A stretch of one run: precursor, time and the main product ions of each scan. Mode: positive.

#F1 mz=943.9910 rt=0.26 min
416.9062(5)
629.0182(3)
694.7466(2)
698.6934(3)
718.6386(5)
731.3091(3)
755.7109(2)
853.8559(6)
943.9935(100)

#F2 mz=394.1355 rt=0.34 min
136.0414(32)
168.0631(21)
178.0478(32)
179.0298(17)
181.0424(16)
182.0439(48)
193.0051(18)
196.0604(53)
238.0725(29)
256.0806(41)
274.0829(19)
298.0994(22)
316.0993(50)
339.9448(16)
340.0789(15)
358.1115(100)
376.1195(49)
377.1246(27)

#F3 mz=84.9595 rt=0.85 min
84.0556(9)
84.9598(100)

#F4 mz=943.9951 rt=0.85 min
255.1652(7)
492.8848(3)
543.7019(4)
561.1693(10)
562.2523(6)
599.1274(3)
602.8214(6)
613.3974(5)
662.6215(3)
685.2567(4)
690.7720(7)
763.7758(8)
772.8376(4)
820.0820(2)
838.1649(3)
922.0233(3)
943.9955(100)

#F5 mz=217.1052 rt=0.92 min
84.9614(7)
125.9886(5)
162.0182(7)
166.0420(9)
167.0147(8)
171.9390(4)
174.9850(6)
180.9459(7)
195.0211(13)
210.9157(4)
217.1030(100)

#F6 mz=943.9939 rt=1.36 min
223.1265(3)
466.8258(3)
536.9064(3)
663.3195(5)
676.8085(5)
752.1866(3)
794.2233(4)
806.6359(3)
836.0273(4)
866.4927(2)
892.6478(3)
894.6283(3)
941.4715(3)
943.9929(100)

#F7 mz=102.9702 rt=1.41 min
84.9599(100)
102.9687(29)

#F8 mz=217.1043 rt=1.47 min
143.9951(7)
161.0971(6)
162.0144(11)
172.0450(6)
174.9873(6)
189.9943(10)
193.0046(11)
201.9348(4)
217.1045(100)

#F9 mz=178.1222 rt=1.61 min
76.9300(5)
84.9572(7)
101.0027(26)
102.9690(6)
119.0036(8)
130.9656(15)
135.0027(8)
146.9625(6)
147.0222(4)
148.9814(20)
155.0426(8)
158.9569(6)
166.9813(5)
167.0372(8)
178.1198(100)

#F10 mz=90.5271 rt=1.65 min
79.0231(25)
88.0226(100)

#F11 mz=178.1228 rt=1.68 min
83.0489(6)
91.0504(6)
101.0053(9)
119.0504(7)
132.9892(5)
135.0005(4)
136.9335(6)
136.9473(6)
148.9764(4)
149.0110(9)
150.0182(6)
151.0478(6)
159.9865(8)
166.9825(5)
167.0233(5)
170.9253(9)
170.9604(8)
178.1252(100)

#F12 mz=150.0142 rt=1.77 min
84.9586(23)
122.0187(10)
132.0139(10)
150.0141(100)

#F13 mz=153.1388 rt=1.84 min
100.9300(8)
131.0319(10)
135.1040(7)
141.9503(7)
141.9700(12)
149.0091(8)
153.1401(100)

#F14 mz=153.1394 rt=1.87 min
113.0612(8)
127.0419(9)
130.9985(3)
135.0564(9)
151.0551(7)
153.1381(100)

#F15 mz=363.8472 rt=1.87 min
84.0819(7)
120.0793(18)
129.1020(11)
131.0482(4)
153.1047(5)
213.0845(5)
222.1155(4)
226.1562(4)
231.0953(12)
244.1138(4)
288.1490(5)
302.1011(4)
302.1456(4)
357.8350(5)
358.1678(13)
358.8456(4)
359.1968(5)
363.8481(100)

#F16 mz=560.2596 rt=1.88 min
129.1029(18)
134.0428(21)
226.1281(5)
226.1570(10)
235.0921(23)
240.1347(5)
476.5559(5)
509.9102(28)
510.2525(10)
510.5757(6)
515.9085(7)
548.2451(10)
548.5845(5)
554.2563(19)
554.5863(21)
554.9223(10)
555.2589(6)
560.2580(100)

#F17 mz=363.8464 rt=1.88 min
84.0743(5)
101.0728(5)
120.0797(14)
129.1054(12)
157.9175(6)
193.1173(7)
197.0995(5)
223.1327(6)
225.9709(5)
229.1110(7)
231.0995(8)
240.1317(5)
240.1501(7)
252.7685(6)
288.1385(10)
325.1728(5)
358.1795(5)
363.8455(100)

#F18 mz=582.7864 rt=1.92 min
110.0680(4)
144.0770(5)
166.0530(5)
171.1487(24)
172.0710(7)
172.1554(6)
187.0701(9)
199.1434(33)
225.0920(5)
235.1196(12)
270.1168(8)
301.1115(4)
367.1682(25)
466.1665(5)
466.2397(7)
483.7148(8)
499.9925(4)
582.7865(100)

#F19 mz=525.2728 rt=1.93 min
141.0663(18)
155.0928(18)
156.0764(24)
171.1499(44)
199.1419(100)
252.1511(34)
253.1308(49)
263.1358(17)
316.1175(18)
358.0493(16)
426.1999(18)
426.6824(17)
459.4854(18)
467.2003(16)
501.2100(26)
515.9816(17)
518.2548(18)
525.2779(77)

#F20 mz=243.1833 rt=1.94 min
102.0925(44)
103.0909(3)
109.1005(4)
123.1168(19)
124.1180(4)
128.1044(3)
135.0786(3)
149.0135(3)
173.0766(3)
182.0409(6)
182.1137(5)
195.0622(5)
200.9729(4)
219.0599(5)
219.9393(7)
225.1472(5)
236.0296(3)
243.1831(100)

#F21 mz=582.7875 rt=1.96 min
144.0827(5)
151.0831(5)
171.1559(9)
235.1220(6)
284.0952(8)
337.1529(5)
367.1757(28)
368.1809(7)
428.1115(6)
466.2452(8)
477.0157(5)
484.2316(8)
485.7126(5)
537.2910(9)
553.2396(6)
573.8139(10)
577.3077(5)
582.7877(100)

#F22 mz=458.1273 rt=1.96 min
112.9927(8)
133.0652(9)
134.0647(17)
144.1185(10)
196.0578(8)
254.0452(8)
277.0751(9)
297.0478(8)
318.1005(13)
355.1176(7)
380.1057(10)
396.1219(14)
397.1263(8)
406.9149(7)
422.1124(8)
440.1166(28)
441.1215(11)
458.1324(100)

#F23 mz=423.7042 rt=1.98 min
86.0948(55)
95.0114(14)
110.0802(14)
134.0445(100)
136.0760(30)
166.0615(29)
207.1247(23)
226.1284(14)
235.1199(53)
247.1182(21)
334.1915(18)
348.1820(19)
350.1455(14)
357.1805(16)
366.1498(15)
366.9918(15)
384.8180(15)
423.7026(42)

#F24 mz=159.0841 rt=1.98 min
76.0752(8)
95.0155(8)
97.0209(8)
128.9517(9)
136.0173(8)
137.0203(7)
141.0794(13)
141.9565(6)
149.0602(7)
150.9701(6)
154.9593(11)
157.0616(7)
159.0842(100)

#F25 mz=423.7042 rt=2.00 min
86.0983(56)
116.0336(25)
130.0676(18)
134.0442(21)
136.0730(16)
207.1232(30)
208.1281(16)
235.1205(31)
236.1202(16)
279.8939(17)
305.0481(16)
307.0728(15)
326.1692(14)
334.6902(14)
348.1819(32)
349.1758(14)
356.8450(21)
423.7067(100)

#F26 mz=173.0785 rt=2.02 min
74.9312(12)
79.0200(10)
97.0621(12)
115.0787(22)
122.0151(10)
126.9927(10)
132.0008(13)
146.0106(10)
148.0199(10)
149.0300(11)
150.0182(28)
155.0087(13)
156.0599(13)
161.0715(17)
167.0198(10)
167.9507(10)
168.9639(12)
173.0754(100)

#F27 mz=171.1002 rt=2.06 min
84.9639(10)
102.0246(9)
115.0102(14)
127.0926(10)
128.0223(9)
130.0049(21)
136.0403(16)
148.0178(44)
150.0169(8)
152.0631(12)
153.0315(13)
153.0900(8)
159.0371(15)
160.0728(11)
161.0602(16)
167.0202(10)
167.9507(11)
171.0992(100)

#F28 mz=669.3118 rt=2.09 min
127.0849(12)
147.1118(9)
171.1485(12)
189.1177(10)
215.1018(8)
231.0936(10)
235.1169(29)
254.1172(8)
263.1432(8)
358.1839(8)
402.8768(10)
487.2232(8)
487.7443(8)
522.2104(14)
540.2140(20)
608.1160(8)
661.2645(15)
669.3112(100)

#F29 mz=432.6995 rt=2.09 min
98.0628(15)
120.0810(100)
134.0203(34)
134.0452(62)
162.0900(16)
166.0601(27)
207.1165(17)
215.1321(20)
230.0521(18)
233.0667(13)
235.1171(33)
255.9733(13)
288.1349(13)
356.0995(13)
399.1828(20)
413.4282(13)
430.4417(13)
432.7020(47)

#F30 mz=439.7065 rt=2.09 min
88.0383(15)
120.0820(100)
121.0861(26)
129.1056(12)
134.0430(46)
166.0597(21)
216.1300(12)
235.1190(79)
273.1320(29)
281.0817(12)
316.0313(13)
342.0033(13)
364.1737(16)
364.6916(23)
406.4631(13)
431.2022(13)
438.1617(12)
439.7116(63)

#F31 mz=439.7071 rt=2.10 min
86.0976(9)
120.0590(9)
120.0791(60)
134.0424(22)
166.0625(16)
221.1306(15)
235.1201(100)
236.1187(22)
273.1332(12)
281.1119(19)
301.1310(9)
364.1778(11)
373.1853(11)
381.9908(12)
382.1847(11)
398.1827(13)
437.2362(46)
439.7078(21)

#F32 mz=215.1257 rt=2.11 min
95.0169(4)
108.0214(6)
110.0298(5)
140.0224(4)
149.0337(7)
152.0628(4)
158.0167(5)
167.9525(4)
169.0850(4)
170.0679(4)
174.9039(4)
193.0636(6)
197.1174(5)
197.1357(4)
197.2016(6)
207.0560(4)
210.9883(5)
215.1241(100)

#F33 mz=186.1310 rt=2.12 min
93.0373(7)
118.0153(6)
121.0690(6)
139.1133(5)
141.9596(5)
146.9578(14)
150.0680(15)
159.0076(8)
163.0838(19)
163.1144(82)
164.0728(7)
164.1208(12)
166.0657(7)
170.0690(7)
181.1244(100)
181.9489(6)
182.1290(7)
186.1314(55)

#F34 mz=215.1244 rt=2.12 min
95.0166(10)
136.0623(10)
139.0738(8)
155.0215(12)
155.1497(9)
168.9699(7)
172.9969(10)
181.9394(6)
193.1243(10)
196.9587(11)
199.0960(6)
204.0606(14)
215.1246(100)

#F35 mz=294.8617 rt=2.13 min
123.0683(13)
123.1128(22)
200.1063(13)
202.1056(30)
205.0091(12)
205.0924(12)
216.1267(12)
217.1296(12)
223.8283(20)
224.1609(12)
230.1283(16)
233.9422(12)
245.1499(12)
250.1536(30)
256.1539(13)
293.1364(18)
293.1983(17)
294.8643(100)

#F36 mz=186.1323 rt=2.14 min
117.9311(4)
121.0670(13)
127.0929(14)
127.1145(5)
138.0390(7)
141.0489(5)
150.9728(10)
163.1150(100)
164.0215(8)
164.0714(8)
165.0211(6)
165.1046(8)
167.0842(7)
168.1096(6)
176.0031(5)
181.1252(82)
182.1219(8)
186.1332(44)

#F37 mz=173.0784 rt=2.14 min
97.0139(13)
108.9897(11)
128.0239(11)
130.0407(11)
144.9915(15)
149.0347(5)
149.0678(9)
150.0110(41)
155.9756(15)
171.0375(14)
173.0806(100)

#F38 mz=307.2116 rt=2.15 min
123.1184(13)
130.0336(17)
131.0860(12)
137.0102(19)
143.0928(14)
153.0009(12)
171.0140(18)
172.0184(23)
203.0654(12)
219.1389(12)
223.1197(32)
231.0092(13)
242.7754(13)
284.9228(13)
287.1583(12)
293.9684(18)
305.1582(14)
307.2094(100)

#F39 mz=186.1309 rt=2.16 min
75.0244(19)
77.0049(20)
79.0226(15)
107.0543(13)
127.0943(20)
145.1045(14)
146.1099(27)
157.0132(13)
163.0530(14)
163.1148(100)
164.0495(17)
164.1165(16)
171.9803(20)
181.0092(14)
181.1284(63)
181.9543(32)
182.1281(16)
186.1312(96)

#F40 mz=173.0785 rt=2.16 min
75.0279(9)
83.0203(5)
84.9575(4)
117.0087(11)
132.0048(5)
138.0167(9)
138.0369(11)
150.0158(32)
151.0191(6)
151.0542(14)
152.9984(6)
153.0394(10)
158.0634(11)
161.0532(12)
173.0786(100)

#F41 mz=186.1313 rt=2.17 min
93.0331(4)
107.0531(4)
127.0926(11)
145.1048(8)
149.0087(7)
149.1034(4)
151.1113(4)
163.0889(4)
163.1152(100)
164.1183(13)
170.1066(6)
174.0336(5)
181.1259(68)
182.1315(8)
186.1296(62)

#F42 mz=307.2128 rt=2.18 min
105.1342(11)
121.0153(11)
139.0044(9)
141.0620(13)
155.0152(11)
163.1249(10)
171.0200(31)
176.1098(10)
223.1255(9)
233.0965(10)
239.1160(10)
271.1848(10)
275.0011(11)
285.0268(16)
291.1108(13)
295.1292(13)
305.0650(10)
307.2114(100)

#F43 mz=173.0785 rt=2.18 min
95.0152(10)
97.0644(13)
102.0926(7)
107.0113(10)
131.9750(10)
132.0033(8)
149.9642(13)
150.0133(100)
150.0867(14)
152.0197(8)
154.0909(12)
155.0654(9)
156.1121(8)
159.9962(15)
161.0798(15)
161.9931(11)
169.0560(18)
173.0758(72)

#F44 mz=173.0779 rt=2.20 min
77.0060(7)
90.0522(8)
95.0164(16)
104.0113(8)
116.9615(8)
122.0175(7)
123.0124(5)
130.0599(7)
131.0685(7)
149.9418(6)
149.9928(6)
150.0168(16)
150.0635(10)
151.0283(23)
158.9805(7)
162.0695(8)
168.0124(8)
173.0773(100)

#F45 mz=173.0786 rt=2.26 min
84.9601(8)
97.0125(7)
107.0150(7)
110.1053(10)
131.9258(6)
143.0412(9)
150.0155(22)
151.9269(6)
155.0617(10)
167.1052(9)
169.0764(11)
173.0786(100)

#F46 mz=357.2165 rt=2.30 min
107.9819(4)
111.0485(5)
123.1170(7)
133.0551(5)
143.0941(20)
147.0537(4)
151.0368(4)
159.0647(9)
160.0556(5)
176.0904(7)
184.1149(5)
197.0727(4)
202.1062(27)
216.1225(20)
237.1001(5)
250.1548(46)
324.2209(4)
357.2139(100)

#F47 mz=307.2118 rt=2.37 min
79.0560(9)
108.0521(8)
113.0616(8)
137.0072(27)
153.0013(14)
155.0141(9)
165.0082(8)
165.0684(7)
171.0150(86)
223.1183(27)
224.1146(8)
239.1211(15)
241.0955(8)
245.1348(8)
264.0524(7)
273.0668(7)
285.0740(10)
307.2128(100)

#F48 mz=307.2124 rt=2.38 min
137.0112(10)
138.9690(7)
153.0060(13)
154.9870(6)
155.0174(16)
171.0141(52)
172.0140(10)
173.0120(10)
201.0852(6)
223.1176(14)
239.1137(9)
271.1717(9)
281.0786(9)
285.0779(16)
286.2342(6)
291.1463(8)
305.1505(21)
307.2113(100)

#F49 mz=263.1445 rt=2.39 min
149.0519(11)
157.0438(12)
158.0501(25)
159.0513(27)
162.0155(12)
163.1208(15)
172.9927(14)
186.9977(15)
191.0941(12)
200.1016(100)
209.1058(17)
216.0644(12)
220.1332(18)
231.1081(21)
235.0604(10)
241.0624(11)
241.0918(32)
263.1408(52)

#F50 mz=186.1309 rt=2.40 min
75.0264(4)
93.0375(9)
127.0922(11)
145.1037(13)
163.1147(100)
164.1155(7)
181.1253(60)
182.1222(7)
186.1311(65)

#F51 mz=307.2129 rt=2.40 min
113.0583(5)
121.0148(18)
127.0358(5)
137.0069(9)
153.0047(12)
155.0226(15)
171.0137(74)
172.0174(7)
173.0131(6)
214.9736(5)
223.1182(15)
224.1228(8)
239.0985(6)
271.1732(5)
285.0693(15)
289.2144(5)
303.0861(5)
307.2125(100)

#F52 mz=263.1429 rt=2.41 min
101.0058(13)
116.0069(12)
118.9991(13)
125.0122(24)
156.9978(24)
157.9993(16)
158.0502(24)
167.0525(25)
191.0803(13)
200.1022(100)
209.0860(16)
215.0259(14)
221.0936(13)
222.1049(15)
241.0701(13)
241.0955(22)
255.0931(28)
263.1428(96)

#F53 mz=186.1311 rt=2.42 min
75.0251(7)
85.1015(4)
93.0356(5)
95.0156(4)
127.0934(8)
145.1059(14)
146.1051(9)
163.1156(94)
164.0398(4)
164.1194(17)
165.1161(7)
181.1256(100)
182.1244(7)
186.1312(85)

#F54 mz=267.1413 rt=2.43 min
153.0003(9)
174.9968(7)
177.0896(8)
183.0429(8)
185.0278(7)
189.0411(8)
197.0147(10)
202.9032(12)
210.1314(9)
220.0232(8)
233.0637(12)
234.0470(10)
236.9930(9)
243.0218(8)
243.1051(15)
249.1207(22)
249.1584(8)
267.1394(100)

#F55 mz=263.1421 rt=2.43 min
81.0678(7)
95.0901(8)
96.0905(7)
114.9499(8)
121.0620(7)
124.0024(9)
125.0083(9)
137.0610(7)
148.0312(9)
158.0533(31)
159.0488(7)
160.9957(8)
165.0653(7)
198.0939(7)
200.0969(100)
201.0986(29)
241.0886(12)
252.1091(9)

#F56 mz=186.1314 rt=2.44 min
79.0229(5)
95.0147(4)
127.1000(5)
135.0838(5)
145.1030(10)
163.1150(100)
164.1195(6)
181.1277(73)
181.9496(5)
182.1284(7)
186.1311(53)

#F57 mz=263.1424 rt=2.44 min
115.9987(11)
125.0119(11)
125.0327(10)
134.0191(11)
149.0451(9)
157.0025(9)
164.1127(9)
169.0540(11)
191.0929(8)
192.0928(10)
197.0083(11)
200.1004(100)
201.1030(20)
210.1040(10)
215.0288(10)
229.1282(15)
241.1095(14)
263.1428(44)

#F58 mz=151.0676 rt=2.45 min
88.0215(63)
128.0489(85)
137.0367(56)
139.0202(85)
140.0665(100)
147.0034(100)

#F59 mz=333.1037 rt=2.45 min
81.0684(13)
110.0261(6)
121.0144(7)
122.0082(7)
138.0131(7)
178.0501(8)
225.1130(9)
230.0450(14)
241.1427(6)
242.0044(6)
275.0734(9)
288.0510(6)
308.2151(17)
309.2089(9)
321.0583(9)
330.8565(6)
331.2063(10)
333.1028(100)

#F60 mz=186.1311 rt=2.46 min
75.0257(9)
127.0890(6)
145.1052(11)
163.1150(100)
164.1161(18)
181.1253(67)
182.1307(10)
186.1306(94)

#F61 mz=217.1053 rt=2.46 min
106.0742(5)
114.9833(5)
125.0597(5)
136.8937(10)
158.9929(4)
171.0542(5)
171.9795(3)
177.0351(5)
178.0054(4)
184.0433(5)
198.9493(7)
199.0333(6)
199.1167(4)
200.1994(4)
202.9638(5)
203.9394(4)
203.9716(3)
217.1050(100)

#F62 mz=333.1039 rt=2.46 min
79.0209(8)
149.0606(16)
173.0091(26)
204.1106(10)
213.1043(12)
230.0475(26)
230.0841(8)
231.0475(12)
239.1161(11)
255.9691(8)
271.0409(11)
279.8178(11)
290.9583(8)
291.0385(10)
295.1463(8)
308.2204(10)
331.2144(20)
333.1038(100)

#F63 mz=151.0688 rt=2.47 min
74.9330(23)
89.0537(19)
97.0537(23)
112.0314(45)
116.9866(33)
121.0335(40)
122.0108(64)
123.0418(53)
137.0579(100)
140.0472(18)
141.0277(41)
147.0005(51)

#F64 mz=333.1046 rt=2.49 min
108.0158(6)
149.0560(5)
171.0139(12)
201.1201(5)
221.0652(5)
224.1147(13)
230.0453(31)
240.1243(5)
263.9797(6)
271.0265(6)
273.0557(6)
283.0939(7)
308.2117(9)
311.1949(6)
323.1909(6)
330.3995(7)
331.2069(10)
333.1050(100)

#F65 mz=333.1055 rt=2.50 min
156.0082(8)
171.0147(14)
186.9655(7)
190.9658(6)
210.1046(7)
225.1186(8)
230.0461(17)
232.1128(6)
240.1237(9)
245.0752(6)
257.1067(7)
258.0360(7)
309.0145(7)
309.2109(11)
310.2088(7)
315.2407(6)
331.1445(9)
333.1048(100)

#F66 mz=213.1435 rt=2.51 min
93.0219(6)
129.0490(13)
131.0279(7)
133.0857(5)
143.9917(6)
145.0430(15)
152.9982(6)
162.0114(11)
167.0934(6)
177.1116(4)
190.9633(6)
191.0142(6)
191.9299(6)
195.1145(7)
195.1347(13)
197.1030(6)
200.0983(7)
213.1423(100)

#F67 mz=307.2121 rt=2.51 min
81.0328(3)
121.0146(4)
153.0043(14)
155.0198(14)
156.0216(4)
158.9712(3)
171.0143(39)
171.0832(4)
172.0127(10)
173.0661(4)
215.9344(4)
223.1160(16)
224.0982(5)
239.1129(6)
240.1199(3)
285.0775(6)
289.1969(5)
307.2116(100)

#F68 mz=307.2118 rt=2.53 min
77.0402(3)
121.0131(6)
137.0097(10)
153.0023(8)
155.0214(11)
171.0141(57)
172.0145(3)
173.0063(3)
223.1143(11)
224.1171(2)
239.1101(5)
285.0710(5)
305.1053(3)
307.2128(100)

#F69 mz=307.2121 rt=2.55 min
121.0189(4)
137.0079(8)
152.0606(3)
153.0042(15)
155.0148(8)
161.8142(4)
171.0142(55)
173.0110(5)
223.1181(18)
239.1089(10)
240.1163(6)
256.8180(3)
274.0602(3)
285.0738(7)
286.7776(3)
289.1978(4)
305.1955(10)
307.2125(100)

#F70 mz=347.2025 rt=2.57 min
77.0072(12)
111.8740(15)
137.0599(12)
148.9551(12)
153.0063(35)
171.0140(41)
171.9810(12)
175.2004(13)
182.0295(18)
185.0968(100)
203.1123(19)
217.0400(21)
239.1103(22)
241.0921(15)
246.0211(14)
264.1452(29)
307.2117(56)
311.2128(12)

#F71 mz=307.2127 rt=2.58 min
121.0129(5)
137.0073(9)
153.0038(10)
155.0199(6)
156.0182(2)
171.0142(31)
172.0150(2)
173.0109(5)
205.1093(2)
223.1177(11)
224.1222(2)
239.1148(14)
285.0716(2)
286.0799(3)
289.1884(3)
303.0942(2)
305.1985(6)
307.2116(100)

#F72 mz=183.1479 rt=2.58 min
77.0058(8)
79.0240(5)
106.0301(8)
113.9593(5)
143.9970(18)
150.0702(9)
151.0488(7)
151.0681(6)
156.1374(79)
157.1398(7)
159.9690(7)
160.0711(16)
161.1011(13)
161.9730(6)
164.9843(7)
167.1377(6)
179.1101(21)
183.1513(100)

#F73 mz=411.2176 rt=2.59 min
162.0960(5)
200.9533(7)
215.0659(7)
255.0948(7)
256.0942(6)
260.9775(5)
263.0048(7)
263.1415(5)
265.0795(23)
283.0926(15)
304.1624(5)
309.1262(5)
321.1721(5)
330.7607(5)
335.1845(6)
393.2130(6)
409.1989(34)
411.2167(100)

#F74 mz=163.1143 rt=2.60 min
75.0218(17)
84.9582(10)
105.0359(18)
129.0397(19)
136.0798(13)
137.0555(16)
141.1498(15)
148.8120(9)
149.0683(62)
150.0641(33)
151.0688(31)
157.9933(14)
159.0322(13)
160.0696(41)
163.1180(100)

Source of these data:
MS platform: maXis
Run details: run type: blank
Data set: CalTech murine model autism study
